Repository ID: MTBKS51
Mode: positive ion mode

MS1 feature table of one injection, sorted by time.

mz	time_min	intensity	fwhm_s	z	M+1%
527.543	17.66	1.4e2	13	-	-
612.638	17.66	1.4e2	8	-	-
653.679	17.66	8.7e1	13	-	-
703.695	17.66	7.6e1	7	-	-
1002.877	17.66	6.0e1	3	-	-
668.604	17.66	1.9e2	5	-	-
627.546	17.66	1.6e2	7	-	-
500.423	17.66	1.6e2	26	-	-
441.419	17.66	1.4e2	3	-	-
675.517	17.66	1.1e2	9	1	66
728.591	17.66	8.5e1	2	-	-
743.587	17.66	7.6e1	5	-	-
404.332	17.66	5.9e1	7	-	-
1050.921	17.66	5.6e1	8	-	-
555.570	17.67	1.7e2	13	-	-
601.449	17.67	1.2e2	6	-	-
368.325	17.67	1.1e2	7	-	-
694.718	17.67	9.8e1	3	-	-
713.651	17.67	9.8e1	5	-	-
500.515	17.67	8.6e1	3	-	-
588.396	17.67	8.0e1	3	-	-
378.320	17.67	5.9e1	7	-	-
417.323	17.68	1.5e2	6	-	-
685.613	17.68	1.4e2	3	-	-
554.461	17.68	1.4e2	19	-	-
595.495	17.68	1.3e2	7	-	-
553.441	17.68	9.8e1	8	-	-
511.399	17.68	8.2e1	5	-	-
705.711	17.68	8.2e1	9	-	-
651.536	17.68	8.1e1	4	-	-
403.308	17.68	7.4e1	10	-	-
647.494	17.68	6.9e1	4	-	-
400.397	17.68	6.9e1	6	-	-
878.697	17.68	6.3e1	5	-	-
707.724	17.68	5.8e1	4	-	-
942.806	17.68	5.4e1	6	-	-
1094.981	17.68	5.1e1	6	-	-
474.408	17.69	2.0e2	9	-	-
555.462	17.69	1.5e2	13	-	-
568.477	17.69	1.4e2	8	-	-
687.655	17.69	1.3e2	9	-	-
703.549	17.69	1.2e2	7	-	-
457.353	17.69	1.1e2	8	-	-
658.504	17.69	1.1e2	2	-	-
724.658	17.69	9.1e1	5	-	-
371.338	17.69	7.5e1	6	-	-
1028.923	17.69	7.4e1	8	-	-
693.712	17.69	7.1e1	4	-	-
640.683	17.69	5.7e1	4	-	-
678.681	17.70	2.0e2	15	-	-
615.564	17.70	1.8e2	9	-	-
702.547	17.70	1.4e2	7	-	-
669.594	17.70	1.3e2	11	-	-
428.423	17.70	1.1e2	13	-	-
418.341	17.70	1.1e2	11	-	-
385.347	17.70	1.1e2	3	-	-
732.575	17.70	9.9e1	3	-	-
708.737	17.70	8.4e1	7	-	-
691.527	17.70	8.3e1	4	-	-
718.567	17.70	7.9e1	4	-	-
731.572	17.70	7.7e1	9	-	-
744.578	17.70	6.4e1	4	-	-
569.462	17.71	1.5e2	8	-	-
702.538	17.71	1.2e2	9	-	-
444.353	17.71	1.1e2	6	-	-
368.319	17.71	1.1e2	7	-	-
705.541	17.71	9.8e1	10	-	-
379.312	17.71	9.7e1	8	-	-
717.559	17.71	8.8e1	19	-	-
736.646	17.71	8.5e1	5	-	-
610.186	17.71	6.0e1	5	-	-
1022.892	17.71	5.7e1	5	-	-
498.408	17.72	2.0e2	10	-	-
392.318	17.72	9.8e1	10	-	-
733.555	17.72	9.2e1	7	-	-
1038.914	17.72	6.9e1	4	-	-
984.874	17.72	6.0e1	4	-	-
690.684	17.72	2.0e2	38	1	52
499.407	17.72	1.9e2	8	-	-
541.560	17.72	1.6e2	6	-	-
471.376	17.72	1.5e2	6	-	-
472.392	17.72	1.3e2	16	-	-
441.327	17.72	1.0e2	4	-	-
369.325	17.72	6.9e1	8	-	-
877.677	17.72	6.8e1	10	-	-
583.603	17.73	1.9e2	10	-	-
366.324	17.73	1.6e2	48	-	-
689.679	17.73	1.3e2	12	-	-
511.407	17.73	1.1e2	8	-	-
392.325	17.73	9.9e1	9	-	-
354.301	17.73	8.7e1	7	-	-
695.587	17.73	8.6e1	5	-	-
732.731	17.73	7.7e1	8	-	-
470.373	17.73	7.5e1	7	-	-
1054.942	17.73	7.0e1	7	-	-
1082.976	17.73	5.2e1	5	-	-
435.374	17.74	2.0e2	32	-	-
420.355	17.74	1.8e2	13	-	-
446.369	17.74	1.7e2	9	-	-
412.395	17.74	1.5e2	22	-	-
